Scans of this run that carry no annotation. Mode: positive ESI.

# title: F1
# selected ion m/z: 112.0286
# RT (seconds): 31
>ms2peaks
75.010=4.2
84.015=29.0
90.017=14.2
93.021=83.2
95.064=6.2
99.021=100.0
102.025=7.4
106.027=7.3
112.028=94.5

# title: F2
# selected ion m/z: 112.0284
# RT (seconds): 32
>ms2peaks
75.009=11.8
82.980=5.7
84.015=15.6
90.012=9.4
93.021=100.0
95.060=6.1
99.020=55.7
102.024=4.3
103.023=8.4
109.029=4.8
112.028=80.6

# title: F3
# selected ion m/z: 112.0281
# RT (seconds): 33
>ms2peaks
75.010=8.3
84.017=19.4
90.015=10.4
93.021=100.0
99.021=51.0
102.020=4.8
112.029=86.6

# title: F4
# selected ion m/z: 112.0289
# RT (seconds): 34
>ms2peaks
75.008=8.2
81.022=6.2
84.015=36.1
93.020=100.0
95.055=4.1
99.021=34.0
102.025=6.4
104.985=4.2
112.028=80.1

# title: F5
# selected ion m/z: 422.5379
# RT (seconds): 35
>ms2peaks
127.039=53.7
131.001=45.3
141.018=35.8
149.008=100.0
167.023=98.9
184.027=38.9
207.021=45.3
225.093=34.7
244.046=43.2
254.926=50.5
332.062=41.1
347.082=38.9
366.056=44.2
367.031=47.4
376.732=51.6
377.018=63.1
381.698=35.8
402.141=56.8

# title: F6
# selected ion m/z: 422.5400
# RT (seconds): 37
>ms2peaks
112.992=60.0
131.003=54.1
149.013=100.0
167.027=34.1
174.994=40.0
183.101=37.6
187.106=38.8
237.005=35.3
238.027=40.0
253.127=37.6
258.057=44.7
277.134=36.5
289.942=37.6
332.954=51.8
349.033=57.7
349.103=47.1
376.738=87.1
377.012=85.9

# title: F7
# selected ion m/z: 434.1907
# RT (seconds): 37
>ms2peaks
123.050=8.2
127.089=9.1
137.052=14.7
176.126=10.0
226.959=10.0
241.022=12.9
244.963=11.2
251.968=8.5
252.086=8.8
263.047=15.9
263.083=10.3
264.071=10.0
341.066=11.2
344.059=9.1
376.222=10.0
377.964=9.7
432.134=8.8
434.185=100.0

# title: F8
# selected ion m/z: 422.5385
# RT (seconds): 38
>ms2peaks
124.963=42.4
149.011=60.6
219.979=50.0
223.049=69.7
223.950=43.9
233.055=48.5
262.065=40.9
274.930=75.8
313.946=43.9
320.968=42.4
331.091=60.6
344.139=53.0
349.024=100.0
371.127=48.5
377.018=81.8
377.200=57.6
386.033=50.0
391.158=47.0

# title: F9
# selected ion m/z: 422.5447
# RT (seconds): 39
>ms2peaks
131.005=44.7
149.011=82.4
154.032=30.2
167.018=20.1
169.053=21.4
186.112=22.0
194.005=20.8
204.999=19.5
227.207=20.8
244.052=23.3
249.925=20.1
255.054=30.2
316.934=18.9
326.952=37.1
370.903=21.4
376.743=34.6
377.015=100.0
386.021=38.4

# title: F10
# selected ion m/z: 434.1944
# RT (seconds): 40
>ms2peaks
112.112=69.2
114.077=42.3
159.059=51.3
169.102=100.0
182.128=43.6
205.027=39.8
214.056=38.5
218.107=57.7
222.175=47.4
247.056=53.8
270.891=38.5
333.105=38.5
350.009=39.8
361.050=60.2
361.156=42.3
373.163=43.6
393.202=65.4
417.197=51.3

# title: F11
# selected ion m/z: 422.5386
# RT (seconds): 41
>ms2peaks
98.976=23.4
131.000=82.0
149.013=100.0
149.072=26.6
167.023=76.6
188.956=28.9
190.008=23.4
207.984=29.7
245.937=25.8
255.027=25.8
292.934=24.2
309.944=35.2
314.995=25.0
331.015=35.2
358.205=25.8
377.014=72.7
393.969=25.0
397.019=24.2

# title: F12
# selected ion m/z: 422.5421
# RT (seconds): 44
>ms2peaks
82.979=20.0
131.001=55.0
149.013=100.0
150.081=15.5
167.025=25.0
200.984=17.0
227.925=18.5
228.908=16.0
234.787=15.5
238.067=20.5
245.938=17.5
255.980=23.0
269.940=24.5
274.981=18.5
285.955=16.0
349.028=21.5
376.758=18.0
377.017=68.5

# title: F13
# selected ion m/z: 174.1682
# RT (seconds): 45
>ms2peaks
86.097=100.0
103.124=6.2
131.001=4.2
153.961=4.0
156.137=66.8
157.137=8.2
158.096=5.6
174.169=65.5

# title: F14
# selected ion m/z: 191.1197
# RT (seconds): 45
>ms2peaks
112.030=7.3
114.968=7.3
133.062=8.5
137.087=9.9
143.948=9.3
148.078=8.2
148.987=7.1
149.012=9.6
151.985=12.7
155.049=8.5
158.033=10.7
160.075=100.0
161.078=7.9
162.967=7.9
164.982=7.9
166.978=7.1
175.097=7.6
191.118=25.7

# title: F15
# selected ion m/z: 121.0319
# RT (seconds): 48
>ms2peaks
77.043=39.7
93.073=47.1
97.989=54.4
103.054=61.8
107.008=55.9
107.025=41.2
111.006=100.0

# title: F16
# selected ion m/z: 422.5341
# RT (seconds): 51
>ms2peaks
131.003=53.5
131.032=15.8
149.013=68.8
167.025=100.0
190.970=19.5
229.015=14.9
231.053=16.3
251.096=15.3
256.030=23.3
290.926=14.9
334.056=15.3
355.954=14.0
375.368=18.1
376.753=14.4
378.016=16.3
380.328=20.9
386.025=41.4
393.989=17.2

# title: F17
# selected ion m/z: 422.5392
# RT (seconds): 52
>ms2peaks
130.997=54.2
134.996=31.2
149.012=95.8
167.023=100.0
169.018=31.2
195.021=29.2
196.997=27.1
212.915=34.4
225.922=29.2
234.128=28.1
245.936=32.3
256.093=32.3
269.929=31.2
289.936=36.5
332.001=31.2
377.011=68.8
380.016=34.4
383.069=30.2

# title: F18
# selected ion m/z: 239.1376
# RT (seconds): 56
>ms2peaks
114.953=12.2
115.955=17.9
118.942=11.5
147.991=11.9
161.064=17.0
162.027=9.6
163.976=18.9
164.983=33.3
175.984=9.0
177.056=9.6
177.995=18.3
192.149=9.6
193.129=9.6
194.083=9.3
202.043=12.5
208.002=39.4
222.871=13.8
239.136=100.0

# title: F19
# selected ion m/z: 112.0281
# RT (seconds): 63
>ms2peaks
75.010=14.2
84.016=24.6
90.015=6.6
93.021=100.0
97.027=4.1
99.021=22.2
112.028=88.5

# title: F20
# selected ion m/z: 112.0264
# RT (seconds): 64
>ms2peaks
82.981=2.6
84.015=23.2
90.017=7.4
93.020=54.4
97.022=4.4
99.021=42.2
102.032=5.0
103.022=6.2
106.030=3.5
112.028=100.0

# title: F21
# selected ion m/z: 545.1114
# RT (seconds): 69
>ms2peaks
169.025=14.1
200.001=16.6
231.066=13.1
236.022=19.0
238.040=27.9
246.003=24.8
254.032=16.6
255.040=13.5
264.017=50.7
282.029=76.2
283.033=13.1
300.045=17.9
338.057=53.8
357.055=12.8
453.060=100.0
454.058=29.0
471.072=50.7
472.071=14.1

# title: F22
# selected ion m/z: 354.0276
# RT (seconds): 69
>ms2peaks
122.072=11.5
144.041=10.0
150.092=12.2
170.061=17.8
217.985=10.3
236.005=37.1
237.979=16.2
238.012=12.2
249.091=11.2
253.003=21.5
254.014=25.5
255.991=14.0
258.088=10.0
280.030=17.1
322.003=10.3
327.754=11.2
352.028=10.3
354.025=100.0

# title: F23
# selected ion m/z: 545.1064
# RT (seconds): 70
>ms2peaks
220.033=6.7
246.010=8.6
256.044=17.6
264.021=44.2
266.026=7.8
268.015=8.3
282.030=75.5
300.042=13.5
301.052=6.4
338.056=20.4
377.109=10.0
382.943=6.7
453.058=100.0
454.066=12.1
455.079=6.7
471.063=10.0
472.077=7.8
543.225=6.9

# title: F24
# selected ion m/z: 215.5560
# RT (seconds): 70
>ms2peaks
118.074=12.6
122.011=15.9
131.001=54.1
136.077=15.0
144.044=27.1
146.057=12.6
147.126=15.5
149.014=15.9
162.056=40.6
167.024=28.0
168.049=17.9
169.064=20.3
170.030=13.5
179.040=100.0
180.043=16.9
187.051=14.5
191.032=15.9
199.080=14.5

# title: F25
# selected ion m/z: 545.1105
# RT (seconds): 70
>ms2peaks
88.073=9.4
218.011=14.6
220.016=11.6
236.025=23.2
239.992=8.0
246.007=9.9
254.036=14.4
261.976=8.6
264.016=21.3
282.028=100.0
300.037=16.8
338.055=43.7
453.062=55.8
454.062=25.1
471.071=32.3
472.071=8.6
543.172=8.8
543.219=12.7

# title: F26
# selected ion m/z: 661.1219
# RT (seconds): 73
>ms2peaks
193.040=8.3
218.010=8.3
246.003=9.3
254.034=31.4
256.049=9.9
264.014=13.6
282.027=83.4
283.034=20.9
452.973=9.9
453.063=100.0
454.067=29.8
454.146=9.9
455.044=9.9
457.061=9.3
471.070=35.4
476.059=11.6
480.681=9.6
615.011=11.6

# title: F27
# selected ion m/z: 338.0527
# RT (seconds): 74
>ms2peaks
181.079=8.4
201.001=6.0
218.008=8.9
220.033=9.3
236.020=13.2
239.030=8.2
246.011=10.3
254.035=24.1
255.036=11.3
256.048=13.0
263.020=6.4
264.021=9.7
282.029=100.0
283.031=8.9
295.087=6.6
300.035=11.1
301.039=6.8
338.055=25.3

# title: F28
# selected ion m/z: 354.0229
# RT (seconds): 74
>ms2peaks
130.089=8.9
189.023=13.9
190.980=10.4
227.125=9.2
227.999=9.5
236.001=30.7
237.004=12.3
244.952=9.8
250.090=33.5
263.057=10.1
263.083=33.9
265.972=11.1
293.006=10.1
296.037=11.4
297.046=9.8
310.046=13.0
336.015=23.1
354.023=100.0

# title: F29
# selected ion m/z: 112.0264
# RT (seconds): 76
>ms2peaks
84.014=25.2
90.015=9.6
92.016=5.0
93.021=100.0
99.020=49.3
102.024=7.7
112.029=94.8

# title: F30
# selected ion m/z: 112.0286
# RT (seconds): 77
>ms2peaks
84.015=32.1
90.015=17.9
93.021=100.0
99.020=55.9
105.993=4.3
112.028=96.3

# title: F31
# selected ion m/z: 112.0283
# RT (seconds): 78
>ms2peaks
75.010=12.7
84.016=14.7
90.014=14.1
90.116=3.6
93.021=89.0
94.019=4.0
99.020=57.9
102.025=8.7
103.026=3.8
106.028=11.1
112.029=100.0

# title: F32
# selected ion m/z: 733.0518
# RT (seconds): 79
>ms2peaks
115.037=13.7
131.001=4.1
149.013=9.3
267.936=6.5
351.951=4.1
377.014=17.9
512.825=4.8
622.031=19.9
643.954=4.4
644.010=100.0
645.009=11.8
646.004=5.3

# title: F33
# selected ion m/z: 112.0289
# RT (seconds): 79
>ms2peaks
80.012=5.8
82.980=6.2
84.015=17.5
90.015=10.5
93.020=100.0
99.021=55.6
106.029=6.7
108.026=7.2
112.029=54.9

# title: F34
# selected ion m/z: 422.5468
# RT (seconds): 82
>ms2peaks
131.003=59.7
134.065=15.6
149.013=80.7
167.021=36.5
207.047=16.0
222.840=16.4
225.821=16.0
247.935=36.5
269.930=16.8
287.942=16.4
289.939=16.4
329.119=15.1
373.968=15.1
376.033=17.2
376.398=15.6
377.023=100.0
386.018=44.9
420.185=18.9

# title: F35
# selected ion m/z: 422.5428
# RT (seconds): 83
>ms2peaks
131.004=23.1
149.013=40.3
167.023=33.6
169.958=11.0
213.925=10.8
214.015=9.4
223.046=15.9
249.084=13.7
249.932=9.1
297.991=10.2
319.114=9.9
328.121=10.8
354.954=9.1
373.963=11.3
377.015=100.0
386.031=32.3
396.962=15.6
415.974=13.7

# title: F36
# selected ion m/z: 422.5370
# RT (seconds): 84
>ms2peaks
98.974=13.6
131.003=62.8
149.011=29.2
167.023=24.0
223.045=21.2
227.996=18.8
245.939=15.2
246.919=13.6
246.991=13.6
318.000=16.0
323.913=14.8
359.140=19.2
373.878=13.6
374.971=18.0
376.298=14.8
377.016=100.0
378.017=13.6
397.026=24.0

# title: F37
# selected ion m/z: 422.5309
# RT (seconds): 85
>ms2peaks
131.004=30.2
149.012=60.3
167.023=38.1
174.993=18.0
185.045=15.3
205.923=28.1
226.985=19.6
229.921=34.9
269.945=18.0
287.942=17.5
293.032=15.3
294.088=15.3
315.216=16.9
326.885=28.6
377.015=100.0
377.906=15.9
385.425=16.4
393.974=22.2

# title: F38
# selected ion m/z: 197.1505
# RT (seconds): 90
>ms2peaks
85.065=9.6
93.071=7.2
95.060=86.6
96.060=9.3
112.086=100.0
140.956=7.9
142.982=7.6
143.970=9.3
144.921=9.3
167.021=9.6
168.110=10.7
178.130=16.5

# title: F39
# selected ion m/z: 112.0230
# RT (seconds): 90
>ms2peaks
75.009=10.3
84.014=11.4
93.020=100.0
99.021=66.3
102.027=9.5
103.024=12.1

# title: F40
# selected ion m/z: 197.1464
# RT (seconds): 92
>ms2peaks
95.059=100.0
112.086=55.1
113.091=14.4
134.099=9.6
135.974=7.0
136.070=10.9
172.993=5.8
178.134=23.4
197.143=21.8

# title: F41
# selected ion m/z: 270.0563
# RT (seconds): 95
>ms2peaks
112.051=7.2
112.990=7.9
123.046=10.9
131.000=29.2
149.011=13.7
151.005=5.8
151.088=13.9
161.073=5.8
167.023=32.7
177.007=83.1
178.987=8.6
192.944=5.8
195.017=100.0
205.098=7.0
223.046=12.8
239.102=7.9
242.240=7.7
254.155=6.7

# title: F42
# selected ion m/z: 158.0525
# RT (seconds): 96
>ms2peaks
84.014=4.0
93.021=20.6
99.017=5.7
112.028=100.0
116.980=5.5
121.033=35.1
125.001=7.4
131.001=6.4

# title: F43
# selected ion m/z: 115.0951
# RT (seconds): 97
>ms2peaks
79.049=11.2
92.011=16.3
101.017=13.8
115.095=100.0

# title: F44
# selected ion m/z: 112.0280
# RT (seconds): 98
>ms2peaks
75.010=4.3
84.016=36.7
90.017=12.6
93.020=89.1
97.010=4.9
97.025=6.6
99.020=53.7
108.024=4.5
112.028=100.0

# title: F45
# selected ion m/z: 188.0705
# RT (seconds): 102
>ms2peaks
80.051=8.0
86.098=7.4
110.096=7.1
113.961=6.2
123.945=7.4
136.093=9.2
141.981=7.7
142.063=8.3
144.075=12.3
145.949=7.4
146.058=45.8
152.068=6.8
165.989=7.1
170.074=6.2
181.952=16.6
186.042=4.9
188.067=100.0

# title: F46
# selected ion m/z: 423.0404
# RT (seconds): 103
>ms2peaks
98.972=8.1
149.013=40.5
167.023=15.2
194.124=13.2
215.979=10.1
245.983=8.1
246.980=8.4
250.913=13.9
329.954=13.2
338.001=8.9
353.951=8.4
373.953=8.9
376.662=8.9
376.740=18.2
377.017=100.0
378.241=10.6
385.450=10.1
403.226=9.4

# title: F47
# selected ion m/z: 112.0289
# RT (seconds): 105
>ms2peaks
75.011=7.3
82.981=4.0
84.015=50.5
90.016=19.2
93.020=100.0
93.047=4.8
98.976=6.7
99.021=45.7
102.029=7.1
103.027=4.3
106.012=4.0
106.027=7.2
112.029=92.4

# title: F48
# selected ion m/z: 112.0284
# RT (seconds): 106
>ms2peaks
75.010=11.2
84.014=10.6
90.014=6.2
93.020=87.9
99.021=38.6
102.024=6.2
112.029=100.0

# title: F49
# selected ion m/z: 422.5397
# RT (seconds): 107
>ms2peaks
100.993=13.1
131.000=49.8
149.013=36.7
166.095=14.5
167.022=21.6
179.092=15.6
190.894=12.4
223.053=12.0
243.945=15.6
245.935=12.4
251.971=14.1
302.163=15.2
309.017=12.0
331.180=12.0
376.896=13.4
377.015=100.0
386.021=17.0
393.973=23.3

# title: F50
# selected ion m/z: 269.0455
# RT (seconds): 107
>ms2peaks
114.968=7.4
120.080=7.1
131.000=35.1
136.080=8.2
137.055=9.2
146.038=7.4
149.013=28.2
160.084=7.4
167.025=7.7
177.007=76.3
181.140=10.0
195.018=100.0
195.047=9.5
196.024=19.5
235.120=31.1
240.934=9.8
253.125=10.8
267.169=7.9

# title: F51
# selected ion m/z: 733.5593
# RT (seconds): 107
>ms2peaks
115.036=16.0
149.014=11.0
277.063=9.9
368.070=11.0
412.733=9.6
436.030=9.6
457.990=11.0
517.821=12.4
520.386=9.9
547.211=11.0
553.389=11.3
602.030=13.5
621.575=11.3
622.028=57.1
643.185=11.3
644.016=100.0
645.009=18.8
661.322=10.3

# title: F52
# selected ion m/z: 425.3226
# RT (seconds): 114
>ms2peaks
84.083=10.3
131.002=19.1
149.012=25.8
152.008=9.0
167.023=13.0
170.155=13.9
187.178=100.0
201.057=9.4
221.045=9.9
247.929=9.6
268.924=10.5
287.949=10.8
309.951=9.9
329.975=9.0
377.014=58.3
386.023=15.7
396.171=10.8
415.712=9.0

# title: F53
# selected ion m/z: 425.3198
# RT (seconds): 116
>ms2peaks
131.000=24.1
135.067=7.3
149.014=22.5
167.024=15.8
170.152=8.5
187.126=11.8
187.179=100.0
188.183=15.0
315.144=8.7
331.955=12.2
355.958=7.9
367.005=7.5
370.134=6.7
377.017=35.9
386.020=10.5
393.979=10.1
423.177=6.9
423.209=6.9

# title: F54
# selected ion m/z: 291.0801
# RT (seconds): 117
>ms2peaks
138.058=7.3
149.010=6.3
162.061=6.1
167.024=4.9
168.866=5.6
183.028=5.6
188.101=5.4
213.088=6.3
214.129=5.1
221.071=4.9
232.059=5.3
246.058=8.0
262.102=5.8
271.109=5.1
273.082=4.9
274.143=5.1
289.089=100.0
291.082=53.9

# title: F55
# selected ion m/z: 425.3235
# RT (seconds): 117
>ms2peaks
149.011=24.4
153.079=5.1
167.021=12.5
170.156=17.6
186.960=5.1
187.180=100.0
188.188=21.8
223.045=5.4
240.120=5.5
243.948=6.9
247.929=6.7
316.073=5.2
331.953=7.0
332.931=6.4
367.022=5.2
377.018=29.1
386.021=11.6
392.160=5.2

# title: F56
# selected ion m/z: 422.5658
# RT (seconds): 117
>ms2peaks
86.101=7.4
100.988=7.4
131.002=35.2
149.015=29.0
167.024=17.2
170.152=11.6
187.179=100.0
188.184=9.4
213.003=9.2
219.084=8.1
221.080=9.0
247.929=8.7
289.960=7.6
309.961=9.6
339.008=9.2
377.019=28.6
386.012=9.6
420.188=11.4

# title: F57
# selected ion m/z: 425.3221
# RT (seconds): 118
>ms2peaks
131.001=14.4
149.012=11.7
170.156=13.7
171.022=4.1
187.180=100.0
188.186=15.3
245.931=4.1
248.978=4.3
287.908=4.8
323.142=4.1
328.399=4.1
345.100=4.4
377.015=31.9
377.216=4.3
386.028=5.2
393.970=5.9
423.176=6.2

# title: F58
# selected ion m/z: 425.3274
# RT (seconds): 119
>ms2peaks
86.097=12.1
100.991=13.6
131.004=59.6
187.179=100.0
204.977=11.4
206.081=11.8
237.983=12.9
247.936=11.8
249.030=12.5
264.142=12.5
271.935=12.1
294.101=11.8
311.139=14.7
376.728=16.9
377.020=77.9
391.006=12.5
423.115=12.5
423.191=25.7

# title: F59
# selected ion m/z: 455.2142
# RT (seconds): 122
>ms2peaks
114.011=7.3
116.071=28.0
117.074=7.5
195.077=26.0
209.118=7.3
223.069=100.0
224.070=13.0
228.067=7.7
294.144=11.2
322.142=59.0
323.140=8.4
340.150=15.9
345.156=15.4
350.922=9.9
377.017=8.8
437.207=36.4
446.227=8.1
453.058=8.1

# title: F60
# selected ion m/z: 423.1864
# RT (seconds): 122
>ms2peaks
112.994=11.8
148.063=11.1
149.014=64.5
167.023=23.7
197.830=12.2
245.943=16.0
246.923=24.4
272.938=11.1
294.995=11.5
334.085=13.4
348.094=14.1
376.445=17.2
377.019=79.4
386.033=14.1
418.974=13.0
421.122=24.4
421.194=17.2
423.187=100.0

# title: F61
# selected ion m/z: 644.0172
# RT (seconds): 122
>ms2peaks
114.063=8.5
127.076=9.1
135.092=10.4
185.058=9.1
188.104=9.4
263.025=8.1
319.060=8.5
337.732=7.8
365.086=8.1
375.066=7.8
383.094=12.1
426.128=11.7
440.668=10.1
445.180=7.8
492.829=7.8
564.551=12.1
617.621=9.1
644.009=100.0

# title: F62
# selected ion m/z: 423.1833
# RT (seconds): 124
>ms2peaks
97.023=19.7
131.002=85.9
149.011=48.4
167.024=48.8
219.078=15.5
247.996=17.4
252.934=15.5
279.136=20.7
285.950=22.1
308.211=17.4
310.098=15.5
352.962=17.4
377.020=64.8
397.033=18.3
397.972=19.3
421.172=24.9
421.202=16.0
423.187=100.0

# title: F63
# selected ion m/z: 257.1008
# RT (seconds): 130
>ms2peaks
93.072=5.2
128.068=3.6
131.007=4.8
140.067=6.4
149.012=18.6
164.988=3.9
166.990=6.0
179.070=5.2
184.991=10.2
185.072=3.5
197.125=4.6
211.138=4.6
223.046=5.6
226.124=4.8
238.070=6.2
239.160=5.2
245.920=4.3
257.101=100.0

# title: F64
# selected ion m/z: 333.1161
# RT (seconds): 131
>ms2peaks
144.087=9.7
163.123=11.0
177.058=11.0
177.077=10.6
178.117=10.3
199.114=11.9
204.141=10.0
215.010=9.4
221.042=9.4
232.090=11.0
239.023=13.9
252.052=9.4
259.052=9.4
288.058=16.1
289.091=13.5
289.144=9.4
317.105=9.7
333.118=100.0

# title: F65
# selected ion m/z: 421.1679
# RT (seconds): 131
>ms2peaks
89.063=7.1
127.104=3.8
131.001=10.4
149.013=7.4
167.024=13.5
185.120=4.0
201.048=3.9
275.058=8.7
285.949=4.0
345.008=4.2
359.029=3.9
360.115=5.0
368.171=5.3
376.109=3.8
376.754=4.1
377.014=28.5
419.239=5.3
421.168=100.0

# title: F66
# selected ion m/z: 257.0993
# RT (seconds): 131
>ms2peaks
129.097=5.4
140.103=5.8
143.038=5.9
149.014=10.2
166.976=7.8
167.031=7.0
169.078=6.7
184.965=7.0
188.091=6.9
196.093=7.0
198.128=7.4
219.109=8.5
220.882=8.9
222.139=6.3
223.048=13.4
239.144=10.2
249.023=5.4
257.099=100.0

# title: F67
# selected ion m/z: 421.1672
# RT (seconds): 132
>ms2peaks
98.095=1.3
131.003=5.4
149.010=6.8
167.020=4.0
212.913=1.3
213.053=1.3
245.934=2.1
277.158=1.3
300.095=1.8
310.989=1.3
345.095=1.6
350.054=1.4
377.022=5.9
382.231=1.4
385.428=1.3
403.154=2.2
419.176=2.8
421.169=100.0

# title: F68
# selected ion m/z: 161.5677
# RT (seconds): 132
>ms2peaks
100.027=9.8
101.997=5.3
113.034=12.5
117.038=12.2
119.001=13.7
122.039=10.1
123.035=11.9
124.031=11.6
124.991=6.5
126.043=23.7
131.007=11.3
139.053=100.0
145.015=6.5
147.027=7.1
148.058=29.4
148.130=6.8
152.057=10.7

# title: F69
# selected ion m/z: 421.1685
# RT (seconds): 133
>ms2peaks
131.003=4.8
149.011=6.0
155.077=1.6
167.021=2.7
224.124=1.4
247.930=1.4
270.004=1.5
273.012=1.5
276.027=1.6
325.673=1.4
331.141=1.4
345.008=1.8
358.180=4.5
376.731=3.3
377.022=2.0
377.074=2.3
403.166=2.9
421.170=100.0

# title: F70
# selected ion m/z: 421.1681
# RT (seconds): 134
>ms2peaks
86.096=4.8
130.998=8.4
167.020=10.9
224.111=4.8
239.147=5.4
247.930=7.2
253.068=5.2
274.930=4.8
326.994=5.0
328.049=5.0
329.132=5.5
345.126=6.4
346.261=5.9
358.182=11.0
377.017=15.6
381.142=5.9
403.155=11.6
421.171=100.0

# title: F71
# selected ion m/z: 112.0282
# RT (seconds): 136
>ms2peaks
84.016=23.3
90.015=7.4
93.020=100.0
99.021=40.4
102.026=8.3
112.029=69.7

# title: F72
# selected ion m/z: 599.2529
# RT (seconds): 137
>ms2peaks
166.066=7.2
210.057=5.3
215.074=7.8
234.834=6.1
263.058=5.7
301.214=5.1
311.995=6.8
329.102=8.4
330.043=5.3
349.141=5.1
421.098=6.3
505.037=6.3
509.093=5.7
517.250=7.6
583.135=5.5
596.298=5.9
597.247=10.1
599.258=100.0

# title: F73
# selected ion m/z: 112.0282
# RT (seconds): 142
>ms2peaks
80.012=2.6
84.016=35.9
90.014=8.0
93.021=61.7
99.020=60.8
106.031=4.2
108.040=2.8
112.028=100.0

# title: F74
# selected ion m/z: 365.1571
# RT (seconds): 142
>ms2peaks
182.081=3.8
191.042=2.8
319.138=3.1
363.164=66.5
365.158=100.0

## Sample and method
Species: Homo sapiens
Acquired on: maXis
Study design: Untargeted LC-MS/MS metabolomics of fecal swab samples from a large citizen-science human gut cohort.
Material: feces
Clinical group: unhealthy (not otherwise specified)
Extract: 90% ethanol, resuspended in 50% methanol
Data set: AmericanGut3K dataset
Keywords: Fecal
MassIVE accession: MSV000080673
